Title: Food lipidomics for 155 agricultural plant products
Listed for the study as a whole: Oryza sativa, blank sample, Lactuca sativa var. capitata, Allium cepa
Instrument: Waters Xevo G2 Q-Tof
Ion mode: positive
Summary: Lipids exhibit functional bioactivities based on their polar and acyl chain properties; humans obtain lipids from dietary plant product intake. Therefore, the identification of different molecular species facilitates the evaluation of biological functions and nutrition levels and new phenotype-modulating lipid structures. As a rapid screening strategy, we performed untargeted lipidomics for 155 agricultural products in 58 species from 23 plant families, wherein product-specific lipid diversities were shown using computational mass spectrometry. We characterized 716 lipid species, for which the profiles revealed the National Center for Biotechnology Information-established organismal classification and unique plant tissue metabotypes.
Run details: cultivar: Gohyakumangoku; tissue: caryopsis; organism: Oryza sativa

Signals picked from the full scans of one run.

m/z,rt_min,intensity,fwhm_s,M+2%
201.113,0.13,1.2e3,12,-
300.177,0.13,6.3e2,2,-
318.196,0.13,5.9e2,3,-
205.086,0.13,1.1e3,2,-
111.080,0.13,8.6e2,2,-
251.129,0.13,8.0e2,2,-
304.177,0.13,6.7e2,5,-
255.128,0.14,7.2e2,2,-
185.079,0.14,7.0e2,3,-
225.152,0.14,6.7e2,2,-
267.151,0.15,1.2e3,2,-
281.133,0.15,8.7e2,2,-
213.111,0.15,1.1e3,3,-
123.115,0.15,9.7e2,2,-
288.181,0.15,9.5e2,6,-
251.185,0.15,8.9e2,4,-
274.166,0.15,7.8e2,2,-
262.164,0.15,6.3e2,2,-
255.155,0.16,9.5e2,2,-
245.138,0.16,7.9e2,5,-
209.115,0.16,7.8e2,3,-
181.124,0.16,7.4e2,3,-
241.107,0.16,6.7e2,4,-
272.155,0.16,6.2e2,2,-
109.101,0.17,9.4e2,2,-
185.117,0.17,8.7e2,6,-
197.158,0.17,6.2e2,3,-
190.954,0.17,7.8e2,3,-
241.144,0.17,7.7e2,2,-
225.153,0.18,1.1e3,1,-
246.173,0.18,9.6e2,13,-
225.113,0.19,1.1e3,5,-
213.146,0.19,1.1e3,3,-
269.140,0.20,9.9e2,3,-
260.149,0.20,9.8e2,4,-
111.079,0.20,8.1e2,4,-
197.114,0.20,8.5e2,2,-
119.093,0.20,6.6e2,2,-
288.188,0.21,6.2e2,3,-
195.133,0.22,8.5e2,4,-
285.128,0.22,6.0e2,2,-
237.149,0.22,1.3e3,6,-
271.154,0.23,8.5e2,7,-
243.124,0.23,6.6e2,3,-
269.135,0.23,1.2e3,7,-
171.148,0.23,1.1e3,4,-
227.094,0.23,7.8e2,1,-
139.042,0.23,6.4e2,4,-
223.098,0.23,5.9e2,2,-
244.155,0.24,1.4e3,5,-
311.152,0.24,8.6e2,4,-
288.174,0.24,8.1e2,5,-
229.110,0.24,8.0e2,14,-
391.283,0.24,7.6e2,9,-
199.173,0.24,7.1e2,5,-
309.133,0.24,6.7e2,5,-
253.145,0.25,1.7e3,4,-
205.086,0.25,1.7e3,5,-
293.173,0.25,1.2e3,5,-
274.163,0.25,8.3e2,6,-
309.127,0.25,8.0e2,6,-
309.174,0.25,7.4e2,5,-
199.130,0.25,7.2e2,5,-
360.147,0.25,7.0e2,4,-
269.173,0.25,7.0e2,4,-
165.091,0.25,7.0e2,4,-
253.106,0.25,6.8e2,5,-
211.169,0.25,6.3e2,3,-
246.168,0.25,6.2e2,5,-
237.114,0.25,6.0e2,4,-
281.138,0.25,5.9e2,4,-
269.247,0.26,1.5e3,3,-
215.128,0.26,1.5e3,5,-
229.145,0.26,1.3e3,4,-
293.179,0.26,1.2e3,3,-
295.147,0.26,1.1e3,6,-
283.151,0.26,1.0e3,5,-
318.189,0.26,9.8e2,5,-
255.122,0.26,9.7e2,3,-
185.121,0.26,9.5e2,3,-
295.190,0.26,9.4e2,3,-
137.098,0.26,8.6e2,22,-
169.123,0.26,8.6e2,16,-
325.161,0.26,8.0e2,3,-
134.118,0.26,7.6e2,8,-
179.107,0.26,7.4e2,6,-
265.142,0.26,7.3e2,7,-
295.158,0.26,7.0e2,4,-
272.152,0.26,6.6e2,6,-
249.109,0.26,6.3e2,5,-
113.061,0.26,6.3e2,19,-
258.170,0.26,6.0e2,3,-
269.251,0.27,1.7e3,5,-
167.108,0.27,1.5e3,9,-
171.103,0.27,1.3e3,11,-
250.178,0.27,9.7e2,4,-
225.149,0.27,8.7e2,13,-
255.203,0.27,7.0e2,5,-
104.108,0.27,7.0e2,6,-
301.145,0.28,1.7e3,4,-
203.054,0.28,1.6e3,4,-
123.081,0.28,1.5e3,12,-
107.070,0.28,1.3e3,3,-
251.185,0.28,1.1e3,8,-
288.181,0.28,1.0e3,9,-
280.167,0.28,1.0e3,3,-
138.054,0.28,9.0e2,3,-
366.112,0.28,8.0e2,5,-
209.080,0.28,6.7e2,9,-
281.171,0.28,6.6e2,4,-
137.062,0.28,6.6e2,4,-
185.082,0.28,6.5e2,10,-
285.162,0.28,6.0e2,5,-
153.092,0.29,1.5e3,7,-
213.113,0.29,1.5e3,27,-
223.133,0.29,1.1e3,9,-
223.095,0.29,8.3e2,5,-
115.076,0.29,7.6e2,17,-
255.193,0.29,7.0e2,7,-
239.089,0.29,6.1e2,4,-
135.102,0.29,1.5e3,6,-
117.090,0.29,1.3e3,4,-
185.118,0.29,1.1e3,4,-
195.141,0.29,7.3e2,3,-
127.079,0.29,6.2e2,9,-
197.118,0.30,1.5e3,8,-
172.134,0.31,6.7e2,5,-
143.069,0.31,6.0e2,4,-
243.157,0.32,6.1e2,3,-
111.083,0.34,1.1e3,4,-
244.157,0.34,1.0e3,3,-
195.104,0.34,8.1e2,5,-
139.111,0.34,7.7e2,4,-
183.140,0.34,7.4e2,4,-
170.127,0.35,1.7e3,8,-
207.160,0.35,8.7e2,6,-
230.179,0.35,6.7e2,4,-
217.111,0.35,6.7e2,5,-
229.145,0.35,1.3e3,5,-
304.178,0.35,7.2e2,4,-
245.132,0.35,6.9e2,3,-
197.152,0.35,1.1e3,4,-
151.105,0.35,7.6e2,2,-
311.145,0.35,6.7e2,2,-
107.068,0.36,1.1e3,1,-
253.183,0.36,1.1e3,2,-
209.118,0.36,1.0e3,7,-
137.094,0.36,9.4e2,2,-
169.120,0.36,9.8e2,2,-
195.137,0.36,9.0e2,1,-
274.172,0.36,8.6e2,4,-
179.107,0.36,6.6e2,4,-
199.131,0.37,8.4e2,1,-
318.189,0.37,7.3e2,2,-
218.142,0.37,6.1e2,3,-
234.135,0.37,5.9e2,6,-
188.959,0.37,1.3e3,8,-
214.181,0.37,1.1e3,5,-
260.153,0.37,9.5e2,1,-
167.108,0.38,1.1e3,8,-
235.127,0.38,8.9e2,2,-
212.165,0.38,8.8e2,2,-
267.122,0.38,7.3e2,5,-
209.121,0.38,9.4e2,2,-
391.277,0.38,9.1e2,1,-
283.154,0.38,6.9e2,6,-
243.125,0.38,6.7e2,2,-
215.165,0.38,6.3e2,5,-
193.122,0.39,8.1e2,7,-
246.178,0.39,6.4e2,2,-
183.137,0.39,7.5e2,6,-
299.149,0.39,6.7e2,2,-
235.136,0.39,6.2e2,6,-
229.142,0.39,1.4e3,3,-
170.130,0.39,1.3e3,3,-
197.116,0.39,1.1e3,4,-
253.142,0.39,9.8e2,2,-
199.097,0.39,7.0e2,12,-
185.119,0.40,1.2e3,7,-
225.114,0.40,1.0e3,4,-
227.203,0.40,9.8e2,2,-
115.076,0.40,8.6e2,2,-
185.085,0.40,7.1e2,7,-
391.286,0.40,7.4e2,5,-
223.096,0.40,6.3e2,2,-
213.148,0.41,1.3e3,4,-
227.166,0.41,7.9e2,3,-
246.172,0.42,1.0e3,2,-
213.151,0.42,9.7e2,5,-
288.184,0.42,9.1e2,4,-
245.138,0.42,7.0e2,2,-
318.182,0.42,6.3e2,1,-
151.094,0.42,6.2e2,2,-
229.146,0.42,1.4e3,4,-
239.132,0.42,1.1e3,3,-
269.249,0.42,8.3e2,5,-
215.127,0.42,8.2e2,3,-
205.090,0.42,1.1e3,1,-
251.168,0.42,1.0e3,3,-
279.128,0.42,8.4e2,2,-
